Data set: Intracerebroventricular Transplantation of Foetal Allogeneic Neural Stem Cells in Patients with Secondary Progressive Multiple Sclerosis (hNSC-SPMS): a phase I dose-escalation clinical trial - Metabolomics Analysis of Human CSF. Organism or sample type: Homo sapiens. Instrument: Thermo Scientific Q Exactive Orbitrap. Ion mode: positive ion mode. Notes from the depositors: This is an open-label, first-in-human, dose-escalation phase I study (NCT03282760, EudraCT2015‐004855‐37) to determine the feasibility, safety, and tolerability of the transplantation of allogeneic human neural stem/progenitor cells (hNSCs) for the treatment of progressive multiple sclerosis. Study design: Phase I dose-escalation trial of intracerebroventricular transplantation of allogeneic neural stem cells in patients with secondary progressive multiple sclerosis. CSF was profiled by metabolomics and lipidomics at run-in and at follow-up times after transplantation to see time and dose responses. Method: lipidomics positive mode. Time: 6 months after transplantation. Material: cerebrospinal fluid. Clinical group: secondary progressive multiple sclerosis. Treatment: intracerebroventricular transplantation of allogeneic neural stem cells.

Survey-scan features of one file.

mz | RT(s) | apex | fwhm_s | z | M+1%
902.8158 | 222 | 5.0e4 | 5 | - | -
876.7996 | 222 | 3.7e4 | 7 | - | -
850.7847 | 222 | 3.6e4 | 7 | - | -
457.1365 | 222 | 2.2e4 | 37 | - | -
441.1895 | 222 | 2.0e4 | 64 | - | -
551.5030 | 222 | 1.8e4 | 9 | - | -
671.2429 | 222 | 1.6e4 | 57 | - | -
297.2424 | 222 | 1.6e4 | 35 | - | -
613.1648 | 222 | 1.6e4 | 8 | - | -
157.0972 | 222 | 1.4e4 | 12 | - | -
968.7698 | 223 | 6.1e4 | 7 | 1 | 53
471.2142 | 223 | 4.3e4 | 78 | - | -
838.7853 | 223 | 3.1e4 | 10 | - | -
441.2248 | 224 | 2.1e5 | 99 | 1 | 26
852.8002 | 224 | 4.0e4 | 7 | 1 | 69
490.2284 | 224 | 3.3e4 | 65 | - | -
453.2248 | 224 | 2.6e4 | 63 | - | -
227.0832 | 224 | 2.1e4 | 69 | - | -
1117.9990 | 224 | 2.0e4 | 13 | - | -
489.1463 | 224 | 1.7e4 | 56 | - | -
679.3666 | 224 | 1.5e4 | 40 | - | -
311.3138 | 225 | 1.7e4 | 47 | - | -
198.1853 | 225 | 1.7e4 | 73 | - | -
156.1384 | 225 | 1.7e4 | 63 | - | -
540.5356 | 225 | 1.2e4 | 10 | - | -
498.2487 | 227 | 1.2e4 | 30 | - | -
594.1580 | 227 | 1.1e4 | 14 | - | -
972.8986 | 228 | 6.4e4 | 13 | 1 | 77
720.4099 | 228 | 3.5e4 | 81 | 1 | 51
284.9723 | 229 | 1.8e5 | 55 | - | -
489.2249 | 229 | 1.1e5 | 97 | - | -
937.8608 | 229 | 1.1e5 | 16 | 1 | 71
300.9463 | 229 | 8.9e4 | 48 | - | -
202.9693 | 229 | 6.4e4 | 54 | - | -
252.1673 | 229 | 4.4e4 | 90 | - | -
218.9433 | 229 | 3.9e4 | 37 | - | -
366.9755 | 229 | 3.3e4 | 61 | - | -
316.9203 | 229 | 2.9e4 | 35 | - | -
136.9402 | 229 | 2.7e4 | 33 | - | -
382.9494 | 229 | 2.5e4 | 42 | - | -
538.3164 | 229 | 2.4e4 | 69 | - | -
1116.9960 | 229 | 2.4e4 | 14 | - | -
762.4567 | 229 | 1.8e4 | 65 | - | -
439.1881 | 229 | 1.5e4 | 35 | - | -
430.2436 | 229 | 1.4e4 | 16 | - | -
300.1674 | 229 | 1.3e4 | 51 | - | -
1118.9998 | 229 | 1.3e4 | 8 | - | -
286.9703 | 229 | 1.3e4 | 12 | - | -
183.1129 | 229 | 9.6e3 | 9 | - | -
526.2820 | 231 | 2.4e4 | 74 | - | -
146.1175 | 231 | 1.5e4 | 35 | - | -
420.3189 | 231 | 1.2e4 | 16 | - | -
449.1487 | 231 | 1.1e4 | 18 | - | -
413.1919 | 231 | 1.1e4 | 17 | - | -
467.2622 | 232 | 1.2e5 | 87 | - | -
660.3528 | 232 | 5.0e4 | 78 | - | -
734.3893 | 232 | 2.1e4 | 73 | - | -
359.1855 | 232 | 1.5e4 | 39 | - | -
297.2901 | 232 | 1.3e4 | 23 | - | -
433.3311 | 232 | 1.3e4 | 20 | - | -
285.2981 | 233 | 1.2e5 | 86 | - | -
1286.1854 | 233 | 1.4e4 | 14 | - | -
1081.9573 | 233 | 1.3e4 | 10 | 1 | 86
490.3162 | 235 | 3.1e4 | 74 | - | -
202.1801 | 235 | 2.3e4 | 38 | - | -
174.1489 | 235 | 1.7e4 | 17 | - | -
160.1332 | 235 | 1.2e4 | 23 | - | -
394.1795 | 236 | 3.8e4 | 86 | - | -
329.1745 | 237 | 1.3e4 | 30 | - | -
604.3267 | 237 | 1.3e4 | 21 | - | -
1285.1824 | 237 | 1.2e4 | 16 | - | -
252.1311 | 237 | 9.9e3 | 10 | - | -
323.1641 | 240 | 1.2e4 | 17 | - | -
299.1641 | 241 | 5.6e4 | 91 | - | -
374.2326 | 241 | 1.2e4 | 16 | - | -
208.1333 | 241 | 1.1e4 | 12 | - | -
449.2732 | 242 | 2.4e4 | 69 | - | -
142.1227 | 242 | 1.9e4 | 44 | - | -
284.1857 | 242 | 1.6e4 | 68 | - | -
144.1383 | 242 | 1.3e4 | 23 | - | -
239.2248 | 242 | 1.3e4 | 23 | - | -
590.4264 | 242 | 1.2e4 | 17 | - | -
552.2084 | 242 | 1.2e4 | 13 | - | -
437.2728 | 244 | 2.0e5 | 89 | 1 | 17
316.3211 | 244 | 3.6e4 | 57 | - | -
340.3576 | 244 | 1.6e4 | 35 | - | -
189.0909 | 244 | 1.3e4 | 29 | - | -
752.4002 | 244 | 1.3e4 | 10 | - | -
431.2429 | 245 | 9.8e4 | 81 | 1 | 26
396.2285 | 245 | 7.1e4 | 81 | - | -
412.1883 | 245 | 4.4e4 | 59 | - | -
344.3524 | 245 | 1.4e4 | 30 | - | -
448.2693 | 246 | 7.3e4 | 85 | - | -
493.2585 | 246 | 2.6e4 | 73 | - | -
519.2358 | 246 | 1.2e4 | 17 | - | -
223.0961 | 246 | 1.2e4 | 31 | - | -
378.1994 | 248 | 7.6e4 | 86 | - | -
205.0037 | 248 | 4.8e4 | 82 | - | -
661.6168 | 248 | 1.3e4 | 17 | - | -
526.1911 | 248 | 1.3e4 | 16 | - | -
157.0972 | 248 | 1.0e4 | 10 | - | -
173.0962 | 249 | 4.1e4 | 89 | - | -
343.2954 | 250 | 1.2e4 | 23 | - | -
201.0719 | 252 | 2.4e4 | 91 | - | -
473.2896 | 252 | 2.1e4 | 74 | - | -
144.1019 | 252 | 1.1e4 | 9 | - | -
305.0748 | 253 | 1.5e4 | 22 | - | -
286.3015 | 253 | 1.4e4 | 27 | - | -
461.1834 | 253 | 1.2e4 | 7 | - | -
467.2432 | 254 | 2.6e4 | 72 | - | -
419.1283 | 254 | 1.7e4 | 31 | - | -
304.0785 | 254 | 1.4e4 | 14 | - | -
196.0586 | 254 | 1.2e4 | 10 | - | -
220.1030 | 255 | 7.4e4 | 56 | - | -
360.2076 | 255 | 4.7e4 | 99 | - | -
160.0455 | 255 | 4.4e4 | 61 | - | -
420.2647 | 255 | 2.3e4 | 80 | - | -
383.2216 | 255 | 2.2e4 | 65 | - | -
288.2532 | 255 | 1.5e4 | 9 | - | -
344.1039 | 255 | 1.4e4 | 13 | - | -
219.0738 | 255 | 1.4e4 | 14 | - | -
467.1250 | 255 | 1.4e4 | 22 | - | -
169.0347 | 255 | 1.3e4 | 14 | - | -
502.2355 | 257 | 3.0e4 | 94 | - | -
161.0960 | 257 | 2.7e4 | 106 | - | -
453.1164 | 257 | 1.5e4 | 8 | - | -
497.1535 | 257 | 1.4e4 | 42 | - | -
396.1749 | 257 | 1.3e4 | 39 | - | -
240.2323 | 257 | 1.2e4 | 26 | - | -
436.2335 | 258 | 1.2e5 | 81 | - | -
437.1385 | 258 | 6.6e4 | 55 | - | -
642.3424 | 258 | 5.9e4 | 78 | - | -
479.1854 | 258 | 2.9e4 | 57 | - | -
470.1347 | 258 | 2.8e4 | 56 | - | -
283.0473 | 258 | 1.6e4 | 17 | - | -
454.2361 | 258 | 1.4e4 | 39 | - | -
378.2178 | 259 | 5.8e4 | 86 | - | -
504.2079 | 259 | 2.8e4 | 77 | - | -
479.2840 | 259 | 1.4e4 | 22 | - | -
556.4419 | 259 | 1.2e4 | 42 | - | -
703.4054 | 259 | 1.2e4 | 39 | - | -
346.1011 | 261 | 2.6e4 | 39 | - | -
161.0407 | 261 | 1.4e4 | 36 | - | -
243.1189 | 262 | 4.1e4 | 47 | - | -
263.1519 | 262 | 3.4e4 | 48 | - | -
468.3897 | 262 | 2.1e4 | 100 | - | -
442.1784 | 262 | 1.8e4 | 39 | - | -
549.2345 | 262 | 1.7e4 | 30 | - | -
220.1394 | 262 | 1.6e4 | 38 | - | -
528.3225 | 262 | 1.5e4 | 53 | - | -
203.0931 | 263 | 3.7e4 | 39 | - | -
303.0523 | 263 | 2.0e4 | 39 | - | -
221.1346 | 263 | 1.8e4 | 23 | - | -
327.0947 | 263 | 1.5e4 | 5 | - | -
156.1020 | 263 | 1.3e4 | 20 | - | -
247.0506 | 265 | 1.8e5 | 72 | - | -
461.2897 | 265 | 1.2e5 | 87 | - | -
184.1890 | 265 | 6.5e4 | 91 | - | -
264.1475 | 265 | 3.8e4 | 53 | - | -
170.1540 | 265 | 3.5e4 | 98 | - | -
184.1697 | 265 | 3.5e4 | 93 | - | -
417.1320 | 265 | 3.5e4 | 47 | - | -
239.1008 | 265 | 3.4e4 | 38 | - | -
501.2331 | 265 | 3.2e4 | 48 | - | -
154.1420 | 265 | 3.2e4 | 173 | - | -
702.3994 | 265 | 3.0e4 | 87 | - | -
480.3228 | 265 | 3.0e4 | 89 | - | -
347.0962 | 265 | 1.7e4 | 36 | - | -
222.0649 | 265 | 1.5e4 | 12 | - | -
216.0530 | 265 | 1.3e4 | 13 | - | -
262.1499 | 266 | 2.0e5 | 52 | - | -
526.3164 | 266 | 1.7e5 | 86 | - | -
156.1577 | 266 | 3.1e4 | 83 | - | -
158.1540 | 266 | 2.6e4 | 64 | - | -
575.3197 | 266 | 2.6e4 | 70 | - | -
266.1195 | 266 | 1.8e4 | 36 | - | -
424.3633 | 266 | 1.7e4 | 61 | - | -
241.1732 | 266 | 1.6e4 | 60 | - | -
722.5060 | 266 | 1.3e4 | 17 | - | -
485.1132 | 266 | 1.2e4 | 17 | - | -
341.1747 | 267 | 7.0e4 | 87 | - | -
493.1008 | 267 | 1.7e4 | 74 | - | -
241.0980 | 267 | 1.6e4 | 23 | - | -
430.2435 | 267 | 1.5e4 | 12 | - | -
495.0974 | 267 | 1.4e4 | 38 | - | -
590.4261 | 267 | 1.4e4 | 21 | - | -
153.1023 | 267 | 1.3e4 | 10 | - | -
435.1420 | 268 | 1.4e5 | 56 | - | -
477.1889 | 268 | 6.1e4 | 63 | - | -
225.1961 | 268 | 5.1e4 | 102 | - | -
397.1417 | 268 | 2.2e4 | 81 | - | -
496.4206 | 268 | 1.6e4 | 63 | - | -
540.4470 | 268 | 1.5e4 | 21 | - | -
157.9747 | 268 | 1.5e4 | 13 | - | -
348.0989 | 268 | 1.5e4 | 31 | - | -
146.1176 | 268 | 1.4e4 | 9 | - | -
209.2012 | 270 | 4.2e4 | 165 | - | -
271.0506 | 270 | 4.0e4 | 72 | - | -
512.4158 | 270 | 2.0e4 | 69 | - | -
503.1076 | 270 | 1.6e4 | 56 | - | -
297.2425 | 270 | 1.5e4 | 23 | - | -
210.1205 | 271 | 2.0e5 | 87 | - | -
135.0805 | 271 | 1.1e5 | 90 | - | -
379.1304 | 271 | 2.0e4 | 64 | - | -
401.1958 | 271 | 1.9e4 | 55 | - | -
519.2360 | 271 | 1.7e4 | 13 | - | -
219.0540 | 271 | 1.5e4 | 14 | - | -
614.4834 | 271 | 1.4e4 | 49 | - | -
546.4000 | 271 | 1.3e4 | 10 | - | -
527.3198 | 272 | 6.6e4 | 85 | - | -
419.2262 | 272 | 3.9e4 | 80 | - | -
238.1054 | 272 | 3.3e4 | 47 | - | -
468.2650 | 272 | 2.3e4 | 70 | - | -
460.1277 | 272 | 2.1e4 | 39 | - | -
387.1802 | 272 | 2.0e4 | 66 | - | -
240.1025 | 272 | 1.7e4 | 46 | - | -
768.4109 | 272 | 1.5e4 | 52 | - | -
239.2249 | 272 | 1.3e4 | 10 | - | -
279.1230 | 272 | 1.3e4 | 10 | - | -
574.3163 | 274 | 5.6e4 | 81 | - | -
433.1083 | 274 | 2.9e4 | 44 | - | -
401.2321 | 274 | 2.4e4 | 77 | - | -
450.2487 | 274 | 2.2e4 | 69 | - | -
141.1386 | 275 | 8.9e4 | 93 | - | -
525.1888 | 275 | 4.0e4 | 64 | 1 | 45
220.1695 | 275 | 1.7e4 | 61 | - | -
248.0506 | 275 | 1.7e4 | 56 | - | -
452.3945 | 275 | 1.6e4 | 51 | - | -
547.2247 | 275 | 1.5e4 | 10 | - | -
420.2463 | 276 | 8.6e4 | 86 | - | -
441.1756 | 276 | 4.5e4 | 46 | - | -
462.2935 | 276 | 3.6e4 | 87 | - | -
413.2322 | 276 | 3.4e4 | 86 | - | -
342.1781 | 276 | 2.2e4 | 65 | - | -
212.0372 | 276 | 2.1e4 | 46 | - | -
419.2068 | 276 | 1.9e4 | 64 | - | -
130.1592 | 278 | 1.2e5 | 104 | - | -
290.0815 | 278 | 7.3e4 | 65 | - | -
274.2740 | 278 | 5.8e4 | 102 | - | -
226.1801 | 278 | 4.0e4 | 102 | - | -
643.3461 | 278 | 2.9e4 | 80 | - | -
463.1624 | 278 | 2.6e4 | 47 | - | -
248.0347 | 278 | 2.6e4 | 74 | - | -
244.1907 | 278 | 1.7e4 | 55 | - | -
552.2087 | 278 | 1.6e4 | 10 | - | -
570.4576 | 279 | 2.1e4 | 76 | - | -
382.9493 | 279 | 2.0e4 | 23 | - | -
457.1989 | 279 | 2.0e4 | 59 | - | -
493.1663 | 279 | 2.0e4 | 60 | - | -
710.9615 | 279 | 1.8e4 | 21 | - | -
184.1333 | 279 | 1.2e4 | 7 | - | -
418.2223 | 280 | 1.5e5 | 87 | - | -
437.2372 | 280 | 3.4e4 | 82 | - | -
257.1682 | 280 | 2.6e4 | 53 | - | -
231.0683 | 280 | 1.5e4 | 21 | - | -
290.2689 | 281 | 3.3e4 | 117 | - | -
204.0197 | 281 | 3.0e4 | 69 | - | -
661.3576 | 281 | 2.3e4 | 70 | - | -
438.1414 | 281 | 2.2e4 | 49 | - | -
168.0372 | 281 | 1.4e4 | 61 | - | -
436.1446 | 283 | 4.7e4 | 53 | - | -
228.0196 | 283 | 4.2e4 | 78 | - | -
430.2588 | 283 | 3.4e4 | 95 | - | -
193.0065 | 283 | 2.2e4 | 35 | - | -
472.1314 | 283 | 2.1e4 | 57 | - | -
444.1504 | 283 | 1.6e4 | 42 | - | -
419.1282 | 283 | 1.5e4 | 16 | - | -
462.1608 | 284 | 7.3e4 | 52 | - | -
451.1195 | 284 | 5.1e4 | 36 | - | -
678.3634 | 284 | 3.8e4 | 68 | 1 | 39
278.1276 | 284 | 2.9e4 | 44 | - | -
218.0701 | 285 | 1.6e5 | 35 | - | -
459.1865 | 285 | 1.2e5 | 44 | 1 | 44
146.1540 | 285 | 9.3e4 | 48 | - | -
475.1645 | 285 | 6.4e4 | 7 | - | -
236.0725 | 285 | 6.1e4 | 33 | - | -
239.1259 | 285 | 5.7e4 | 38 | - | -
201.1086 | 285 | 4.9e4 | 5 | - | -
256.1843 | 285 | 4.5e4 | 25 | - | -
255.1033 | 285 | 4.0e4 | 27 | - | -
230.2479 | 285 | 3.8e4 | 51 | - | -
213.0565 | 285 | 2.8e4 | 17 | - | -
205.0671 | 285 | 2.5e4 | 47 | - | -
457.1532 | 285 | 2.5e4 | 43 | - | -
194.0257 | 285 | 2.3e4 | 17 | - | -
238.0697 | 285 | 2.1e4 | 5 | - | -
161.0660 | 287 | 2.1e5 | 6 | - | -
301.0446 | 287 | 2.0e5 | 5 | - | -
185.0828 | 287 | 2.0e5 | 6 | - | -
165.0511 | 287 | 1.9e5 | 6 | - | -
140.0020 | 287 | 1.9e5 | 5 | - | -
175.0644 | 287 | 1.9e5 | 6 | - | -
159.0329 | 287 | 1.9e5 | 5 | - | -
218.1066 | 287 | 1.8e5 | 6 | - | -
326.0937 | 287 | 1.7e5 | 5 | - | -
235.1219 | 287 | 1.6e5 | 6 | - | -
319.0554 | 287 | 1.6e5 | 5 | - | -
303.0778 | 287 | 1.6e5 | 5 | - | -
342.0714 | 287 | 1.5e5 | 5 | - | -
237.1375 | 287 | 1.5e5 | 6 | - | -
241.0861 | 287 | 1.4e5 | 6 | - | -
177.0800 | 287 | 1.4e5 | 5 | - | -
217.1114 | 287 | 1.2e5 | 5 | - | -
260.1536 | 287 | 1.1e5 | 6 | - | -
158.0490 | 287 | 1.0e5 | 5 | - | -
143.0552 | 287 | 9.9e4 | 6 | - | -
277.1689 | 287 | 9.1e4 | 6 | - | -
237.1011 | 287 | 8.9e4 | 10 | - | -
279.1845 | 287 | 8.4e4 | 6 | - | -
367.0702 | 287 | 8.3e4 | 6 | - | -
216.0910 | 287 | 8.2e4 | 5 | - | -
201.0974 | 287 | 8.1e4 | 5 | - | -
249.2538 | 287 | 7.6e4 | 6 | - | -
379.0750 | 287 | 7.4e4 | 5 | - | -
319.0175 | 287 | 7.4e4 | 5 | - | -
160.0169 | 287 | 7.0e4 | 8 | - | -
279.1119 | 287 | 6.9e4 | 5 | - | -
235.2382 | 287 | 6.6e4 | 6 | - | -
321.0801 | 287 | 6.6e4 | 5 | - | -
261.1551 | 287 | 6.3e4 | 6 | - | -
260.0809 | 287 | 6.2e4 | 5 | - | -
241.1228 | 287 | 6.1e4 | 8 | - | -
179.0766 | 287 | 5.8e4 | 8 | - | -
158.9726 | 287 | 5.6e4 | 6 | - | -
142.0350 | 287 | 5.3e4 | 9 | - | -
179.0479 | 287 | 5.0e4 | 5 | - | -
258.1381 | 287 | 5.0e4 | 5 | - | -
496.3402 | 287 | 4.9e4 | 5 | - | -
285.0666 | 287 | 4.9e4 | 4 | - | -
237.0639 | 287 | 4.7e4 | 6 | - | -
247.1139 | 287 | 4.4e4 | 36 | - | -
195.0542 | 287 | 4.2e4 | 6 | - | -
238.0612 | 287 | 4.2e4 | 6 | - | -
217.0751 | 287 | 3.6e4 | 5 | - | -
266.1449 | 287 | 3.2e4 | 39 | - | -
284.3314 | 287 | 3.0e4 | 5 | - | -
222.0651 | 287 | 2.8e4 | 8 | - | -
222.0924 | 287 | 2.7e4 | 17 | - | -
224.0978 | 287 | 1.7e4 | 38 | - | -
228.0827 | 287 | 1.6e4 | 8 | - | -
178.0501 | 288 | 1.8e5 | 6 | - | -
141.9835 | 288 | 1.6e5 | 5 | - | -
181.0146 | 288 | 1.6e5 | 7 | - | -
220.0279 | 288 | 1.5e5 | 5 | - | -
158.0119 | 288 | 1.4e5 | 6 | - | -
161.0145 | 288 | 1.3e5 | 5 | - | -
241.0361 | 288 | 1.2e5 | 5 | - | -
247.1667 | 288 | 1.1e5 | 12 | - | -
155.9955 | 288 | 1.0e5 | 5 | - | -
197.0222 | 288 | 9.6e4 | 5 | - | -
175.9854 | 288 | 9.4e4 | 5 | - | -
140.9858 | 288 | 8.9e4 | 8 | - | -
157.9747 | 288 | 8.5e4 | 5 | - | -
180.0454 | 288 | 8.1e4 | 6 | - | -
140.9958 | 288 | 7.5e4 | 5 | - | -
183.0101 | 288 | 7.2e4 | 7 | - | -
176.9832 | 288 | 7.2e4 | 6 | - | -
303.1141 | 288 | 6.3e4 | 5 | - | -
216.0532 | 288 | 6.1e4 | 6 | - | -
160.0066 | 288 | 5.9e4 | 5 | - | -
182.0224 | 288 | 5.8e4 | 5 | - | -
175.0014 | 288 | 4.6e4 | 5 | - | -
261.1810 | 288 | 4.5e4 | 7 | - | -
221.1599 | 288 | 4.4e4 | 5 | - | -
157.9911 | 288 | 4.3e4 | 5 | - | -
180.9785 | 288 | 4.1e4 | 5 | - | -
202.1290 | 288 | 3.7e4 | 6 | - | -
177.9809 | 288 | 3.7e4 | 5 | - | -
216.0280 | 288 | 3.4e4 | 7 | - | -
217.0118 | 288 | 1.9e4 | 16 | - | -
146.1653 | 289 | 5.1e4 | 5 | - | -
204.9939 | 289 | 4.9e4 | 7 | - | -
281.9521 | 289 | 3.2e4 | 7 | - | -
239.9780 | 289 | 2.9e4 | 4 | - | -
280.9544 | 291 | 4.5e4 | 7 | - | -
140.1047 | 291 | 3.3e4 | 8 | - | -
362.9574 | 291 | 3.3e4 | 5 | - | -
164.9206 | 292 | 5.7e4 | 9 | - | -
233.1493 | 292 | 1.8e4 | 7 | - | -
278.1795 | 293 | 1.5e4 | 5 | - | -
204.9133 | 293 | 1.3e4 | 5 | - | -
522.2049 | 293 | 1.0e4 | 5 | - | -
